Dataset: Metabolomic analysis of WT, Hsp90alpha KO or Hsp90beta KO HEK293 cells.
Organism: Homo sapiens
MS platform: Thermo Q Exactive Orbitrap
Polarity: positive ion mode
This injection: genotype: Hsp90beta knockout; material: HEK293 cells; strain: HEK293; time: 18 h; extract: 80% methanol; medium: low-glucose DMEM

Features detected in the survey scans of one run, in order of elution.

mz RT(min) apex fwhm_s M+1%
170.129 0.94 4.7e4 43 -
165.925 1.45 4.2e4 35 -
292.035 1.48 4.1e4 85 -
132.077 1.48 2.8e4 12 -
198.010 1.54 4.2e4 63 -
104.107 1.54 2.8e4 32 -
128.953 1.59 5.7e4 60 -
214.942 1.59 3.2e4 49 -
198.862 1.61 5.1e4 52 -
196.865 1.61 4.8e4 61 -
716.479 1.72 2.7e4 9 -
88.569 1.74 2.3e5 7 -
658.437 1.74 1.4e5 11 39
88.444 1.74 8.0e4 10 -
103.074 1.74 7.8e4 5 -
674.431 1.74 5.8e4 12 -
654.331 1.74 5.7e4 10 -
405.488 1.74 4.0e4 5 -
101.095 1.74 3.8e4 5 -
836.614 1.74 3.6e4 11 -
672.453 1.74 3.3e4 10 -
644.421 1.76 2.5e5 12 34
614.410 1.76 1.5e5 10 36
610.183 1.76 1.4e5 10 52
758.221 1.76 8.8e4 11 -
702.463 1.76 8.8e4 10 38
638.336 1.76 7.2e4 9 42
536.165 1.76 7.0e4 17 -
88.695 1.76 6.9e4 5 -
570.384 1.76 6.3e4 7 -
769.556 1.76 5.2e4 16 -
807.571 1.76 5.0e4 15 -
688.608 1.76 4.8e4 11 56
84.508 1.76 4.3e4 7 -
840.568 1.76 4.1e4 12 -
834.598 1.76 4.0e4 11 -
660.577 1.76 3.7e4 9 -
796.581 1.76 3.3e4 12 -
732.474 1.76 3.2e4 12 -
84.284 1.76 2.8e4 6 -
638.535 1.76 2.8e4 7 -
782.567 1.78 3.5e5 12 55
730.537 1.78 3.1e5 11 46
664.462 1.78 3.0e5 12 39
808.583 1.78 2.9e5 11 50
704.522 1.78 1.6e5 12 41
810.598 1.78 1.2e5 12 65
752.515 1.78 1.2e5 10 45
688.447 1.78 1.1e5 11 42
766.535 1.78 1.0e5 12 -
684.202 1.78 9.4e4 12 68
616.390 1.78 8.2e4 11 -
759.221 1.78 7.0e4 9 -
752.556 1.78 7.0e4 13 66
452.321 1.78 6.7e4 13 -
740.521 1.78 4.3e4 17 -
778.573 1.78 4.1e4 6 -
804.552 1.78 4.1e4 10 -
88.320 1.78 3.9e4 13 -
81.393 1.78 3.8e4 5 -
89.059 1.78 3.3e4 11 -
454.300 1.80 3.3e5 12 21
572.363 1.80 3.1e5 12 30
630.405 1.80 2.6e5 11 28
514.322 1.80 2.5e5 13 21
784.584 1.80 2.4e5 11 61
414.306 1.80 2.3e5 13 17
708.488 1.80 2.1e5 11 36
744.552 1.80 1.9e5 12 43
354.314 1.80 1.9e5 13 -
512.343 1.80 1.8e5 11 35
780.552 1.80 1.5e5 12 52
718.537 1.80 1.3e5 13 56
756.553 1.80 1.2e5 10 58
750.542 1.80 8.7e4 11 51
832.584 1.80 7.5e4 10 51
720.551 1.80 7.4e4 12 -
399.249 1.80 7.0e4 25 -
774.599 1.80 6.9e4 13 59
794.604 1.80 6.8e4 12 55
768.588 1.80 6.6e4 11 -
744.589 1.80 5.8e4 13 51
792.588 1.80 5.4e4 9 -
716.557 1.80 4.3e4 7 -
396.259 1.82 3.8e5 15 20
400.305 1.82 3.7e5 13 26
472.347 1.82 3.2e5 12 24
310.258 1.82 2.9e5 15 21
103.075 1.82 2.3e5 6 -
88.570 1.82 2.3e5 15 -
746.568 1.82 2.2e5 13 46
398.311 1.82 1.9e5 11 15
359.239 1.82 1.4e5 17 -
706.538 1.82 1.3e5 13 59
768.552 1.82 1.3e5 11 -
806.568 1.82 1.3e5 10 -
746.604 1.82 1.2e5 13 50
101.095 1.82 1.1e5 6 -
772.584 1.82 1.0e5 12 52
724.526 1.82 1.0e5 12 36
337.258 1.82 1.0e5 13 -
701.558 1.82 1.0e5 16 48
754.536 1.82 9.5e4 12 58
428.322 1.82 8.0e4 12 -
716.522 1.82 6.5e4 10 -
395.311 1.82 5.9e4 17 -
760.220 1.82 5.8e4 9 -
796.540 1.82 5.8e4 11 -
770.565 1.82 5.1e4 7 -
537.166 1.82 4.5e4 23 -
766.571 1.82 4.4e4 15 -
410.275 1.82 4.0e4 9 -
794.567 1.82 3.9e4 12 -
88.820 1.82 3.8e4 15 -
902.573 1.82 3.6e4 9 -
224.931 1.82 3.5e4 6 -
728.521 1.82 3.4e4 9 -
437.193 1.84 3.6e5 16 21
473.264 1.84 1.6e5 18 34
294.191 1.84 8.6e4 11 -
558.348 1.84 7.0e4 12 -
718.572 1.84 6.2e4 11 59
904.589 1.84 6.1e4 11 68
353.286 1.84 6.0e4 13 -
767.539 1.84 5.0e4 11 -
765.600 1.84 4.6e4 6 -
224.426 1.84 4.5e4 7 -
220.118 1.84 4.2e4 189 -
412.253 1.84 3.6e4 13 -
617.393 1.84 3.5e4 10 -
321.190 1.84 3.1e4 12 -
703.574 1.86 3.5e5 15 46
175.133 1.86 2.0e5 13 -
404.219 1.86 1.7e5 16 25
352.232 1.86 1.0e5 15 -
281.138 1.86 8.6e4 15 -
326.254 1.86 8.2e4 15 -
375.214 1.86 4.9e4 17 -
725.556 1.86 4.7e4 13 -
224.419 1.86 4.5e4 10 -
187.096 1.86 4.3e4 17 -
780.587 1.86 4.2e4 9 -
224.924 1.86 3.7e4 10 -
760.460 1.86 3.5e4 12 118
460.269 1.86 2.7e4 13 -
280.175 1.88 1.4e5 11 -
368.228 1.88 1.1e5 11 -
370.280 1.88 8.6e4 13 -
453.167 1.88 5.5e4 18 -
135.080 1.88 4.0e4 16 -
119.085 1.88 3.9e4 15 -
791.562 1.88 3.7e4 9 -
267.122 1.88 3.1e4 15 -
445.246 1.88 2.8e4 10 -
387.193 1.90 3.3e5 16 20
324.201 1.90 2.5e5 13 15
142.134 1.90 1.0e5 111 -
256.190 1.90 9.8e4 15 -
165.091 1.90 8.6e4 16 -
263.149 1.90 7.7e4 11 -
738.446 1.90 7.3e4 16 76
445.233 1.90 6.3e4 16 -
651.398 1.90 5.2e4 16 -
762.528 1.90 3.8e4 13 -
813.682 1.90 3.8e4 20 -
409.175 1.90 3.4e4 21 -
284.185 1.92 2.7e5 15 17
387.180 1.92 2.6e5 16 33
584.356 1.92 2.0e5 20 61
650.395 1.92 1.9e5 17 58
694.421 1.92 1.6e5 16 57
527.661 1.92 5.3e4 9 -
331.217 1.92 3.5e4 12 -
401.262 1.92 3.0e4 15 -
89.059 1.92 3.0e4 16 -
400.290 1.92 3.0e4 9 -
606.369 1.94 1.9e5 19 66
316.211 1.94 1.6e5 15 27
672.408 1.94 1.3e5 20 90
305.172 1.94 8.9e4 295 -
288.253 1.94 7.0e4 13 -
790.560 1.94 5.2e4 21 -
252.159 1.94 4.6e4 15 -
675.542 1.94 3.9e4 18 -
295.211 1.94 3.7e4 11 -
132.056 1.94 3.2e4 233 -
731.604 1.94 3.0e4 20 -
628.382 1.96 1.9e5 18 65
312.238 1.96 1.4e5 11 -
716.434 1.96 1.1e5 17 77
84.057 1.96 3.5e4 45 -
782.472 1.96 2.7e4 16 -
342.249 1.98 8.3e4 12 -
356.265 1.98 7.9e4 13 -
268.211 1.98 6.3e4 12 -
652.410 1.98 5.6e4 17 -
421.259 1.98 4.4e4 16 -
474.290 1.98 2.7e4 23 -
443.272 1.98 2.7e4 16 -
237.169 2.01 3.2e5 10 12
562.343 2.01 1.6e5 19 53
540.330 2.01 1.2e5 17 30
251.185 2.01 1.1e5 14 -
608.385 2.01 8.0e4 15 27
281.195 2.01 7.5e4 10 -
496.304 2.01 7.0e4 16 -
420.201 2.01 3.0e4 14 -
506.360 2.01 2.8e4 22 -
254.196 2.03 2.1e5 10 -
518.317 2.03 8.5e4 23 57
284.206 2.03 5.7e4 9 -
585.358 2.03 5.1e4 15 -
191.164 2.03 4.1e4 12 -
379.248 2.03 3.8e4 12 -
207.159 2.03 3.8e4 20 -
508.376 2.03 3.2e4 20 -
416.227 2.03 3.2e4 12 -
377.233 2.03 2.8e4 16 -
193.002 2.03 2.7e4 170 -
434.339 2.05 9.4e4 23 27
648.379 2.05 6.7e4 15 32
692.405 2.05 6.5e4 16 -
736.431 2.05 4.6e4 13 -
230.211 2.05 3.8e4 13 -
696.437 2.05 3.3e4 10 -
193.143 2.07 1.7e5 13 -
223.154 2.07 1.4e5 10 -
240.180 2.07 1.3e5 10 -
405.489 2.07 2.7e4 10 -
564.358 2.09 8.9e4 15 31
210.170 2.09 7.0e4 10 -
604.353 2.09 7.0e4 18 30
540.832 2.09 6.1e4 19 -
480.344 2.09 4.2e4 19 44
520.332 2.11 1.1e5 13 23
179.128 2.13 2.0e5 10 -
476.306 2.13 1.1e5 14 26
196.154 2.13 1.1e5 10 -
516.301 2.13 5.9e4 14 -
186.112 2.13 3.7e4 47 -
432.280 2.15 1.1e5 13 22
560.327 2.15 7.0e4 16 -
226.143 2.15 3.4e4 14 -
466.329 2.15 2.7e4 18 -
246.152 2.17 3.7e4 13 -
230.248 2.19 1.2e5 19 18
152.107 2.19 6.1e4 16 -
456.280 2.19 2.9e4 13 -
388.254 2.22 9.7e4 14 21
472.275 2.22 4.3e4 14 -
308.206 2.24 9.5e4 13 -
412.254 2.26 1.1e5 14 25
291.180 2.26 4.1e4 10 -
344.228 2.28 8.2e4 13 -
368.228 2.35 2.7e5 13 19
300.201 2.37 7.6e4 15 -
343.295 2.39 5.5e4 23 23
324.201 2.44 3.0e5 16 17
239.148 2.46 5.2e4 19 -
307.175 2.46 5.1e4 16 -
256.175 2.46 4.3e4 16 -
192.159 2.48 1.3e5 25 10
354.212 2.50 8.2e4 17 15
155.118 2.59 5.3e4 41 -
195.123 2.61 9.6e4 24 -
310.186 2.64 2.1e5 16 15
144.048 2.64 1.9e5 23 7
280.175 2.64 7.1e4 17 -
227.175 2.64 6.0e4 16 -
263.149 2.64 3.9e4 12 -
204.105 2.66 6.5e4 15 -
293.159 2.68 3.4e4 15 -
265.111 2.70 3.2e4 24 -
115.095 2.75 2.1e5 29 -
160.076 2.75 1.8e5 20 11
198.052 2.77 6.4e4 16 -
266.159 2.79 1.3e5 11 -
271.115 2.79 4.6e4 11 -
249.133 2.81 1.2e5 12 14
151.096 2.86 1.8e5 17 -
168.123 2.86 7.2e4 19 -
190.089 2.86 6.7e4 8 -
245.186 2.86 6.6e4 9 -
244.190 2.86 6.3e4 8 -
121.974 2.86 4.7e4 202 -
226.180 2.86 3.5e4 8 -
161.071 2.93 2.7e4 39 -
82.945 2.97 6.0e4 208 -
303.113 3.10 3.6e5 47 16
301.107 3.10 9.4e4 48 -
302.110 3.10 5.7e4 45 -
203.183 3.24 3.8e4 50 -
202.180 3.32 3.1e5 49 -
175.034 3.35 1.3e5 44 9
216.061 3.35 3.6e4 48 -
100.039 3.37 6.6e4 210 -
176.074 3.39 3.9e4 45 -
225.881 3.59 2.9e4 172 -
152.071 3.68 2.5e5 5 -
263.096 3.68 7.8e4 29 -
260.185 3.68 5.8e4 51 -
126.066 3.70 8.5e4 36 -
165.925 3.70 7.2e4 181 -
134.060 3.74 3.0e5 5 -
302.196 3.74 1.8e5 42 17
170.096 3.79 5.7e4 5 -
223.884 3.79 4.1e4 169 -
170.087 3.81 7.8e4 17 -
170.089 3.83 8.9e4 18 -
124.076 3.83 6.5e4 22 -
170.071 3.83 4.2e4 21 -
171.078 3.85 4.6e4 18 -
151.061 3.87 5.8e4 25 -
192.063 3.87 4.6e4 18 -
188.128 3.87 3.6e4 70 -
198.862 3.90 4.5e4 154 -
196.865 3.92 4.3e4 168 -
96.922 3.96 3.5e4 193 -
170.096 4.07 6.3e4 159 -
138.906 4.09 3.9e4 169 -
292.035 4.12 4.4e4 257 -
190.053 4.12 4.0e4 24 -
246.180 4.14 3.3e4 32 -
150.055 4.18 1.7e5 18 11
161.018 4.18 4.3e4 20 -
187.096 4.23 3.3e4 41 -
268.152 4.25 6.5e4 38 -
206.117 4.25 4.2e4 32 -
283.122 4.27 6.9e4 37 -
246.183 4.27 4.7e4 34 -
248.175 4.29 6.4e4 40 -
80.948 4.31 1.6e5 226 -
198.010 4.34 7.1e4 217 -
192.069 4.34 3.2e4 26 -
162.058 4.36 4.1e4 29 -
77.070 4.38 3.0e4 24 -
214.942 4.42 5.7e4 180 -
137.046 4.45 2.0e5 25 -
244.154 4.45 6.3e4 40 -
283.103 4.45 5.3e4 25 -
305.085 4.45 5.2e4 21 -
180.102 4.45 5.0e4 36 -
86.024 4.47 4.5e4 208 -
216.940 4.47 3.2e4 112 -
414.225 4.56 4.0e4 38 -
220.996 4.62 2.8e4 22 -
240.102 4.65 1.5e5 26 18
123.092 4.71 1.1e5 11 -
150.112 4.71 9.6e4 11 -
111.092 4.71 3.5e4 68 -
203.139 4.82 3.2e4 18 -
232.145 4.84 6.2e4 24 -
85.028 4.84 3.5e4 28 -
273.059 4.84 2.7e4 21 -
254.136 4.86 1.2e5 25 17
251.077 4.86 5.6e4 24 -
236.168 4.89 1.3e5 25 -
174.055 4.89 5.5e4 18 -
173.081 4.89 3.6e4 25 -
236.032 4.91 2.1e5 21 -
233.152 4.93 5.0e4 25 -
293.991 4.93 4.7e4 21 -
321.010 4.95 4.1e4 20 -
174.112 4.97 3.8e4 26 -
257.113 4.99 3.7e4 22 -
148.993 5.11 7.9e4 204 -
229.155 5.13 4.4e4 21 -
107.967 5.22 1.2e5 193 -
192.944 5.22 3.1e4 28 -
225.029 5.24 6.6e4 111 -
192.102 5.35 3.1e4 31 -
114.061 5.37 4.5e4 14 -
74.096 5.39 3.2e5 100 -
114.062 5.39 1.2e5 8 -
114.063 5.39 9.1e4 7 -
221.025 5.39 4.0e4 17 -
118.086 5.41 3.8e5 123 -
115.063 5.41 1.9e5 17 -
172.119 5.41 1.8e5 17 7
228.122 5.41 3.5e4 12 -
196.004 5.41 2.8e4 18 -
249.107 5.44 2.5e5 14 10
152.022 5.44 1.9e5 17 -
158.030 5.44 6.0e4 14 -
307.065 5.44 2.9e4 10 -
253.060 5.46 5.6e4 18 -
86.071 5.46 5.0e4 15 -
326.207 5.46 4.2e4 43 -
142.086 5.46 2.8e4 221 -
177.075 5.48 2.0e5 18 8
166.072 5.48 1.2e5 24 -
271.092 5.48 1.2e5 19 12
114.069 5.48 8.8e4 16 -
293.074 5.48 5.6e4 19 -
194.007 5.48 5.5e4 19 -
162.058 5.48 4.3e4 19 -
114.073 5.48 2.9e4 14 -
148.043 5.50 6.5e4 17 -
162.112 5.52 3.1e4 30 -
85.028 5.56 1.4e5 5 -
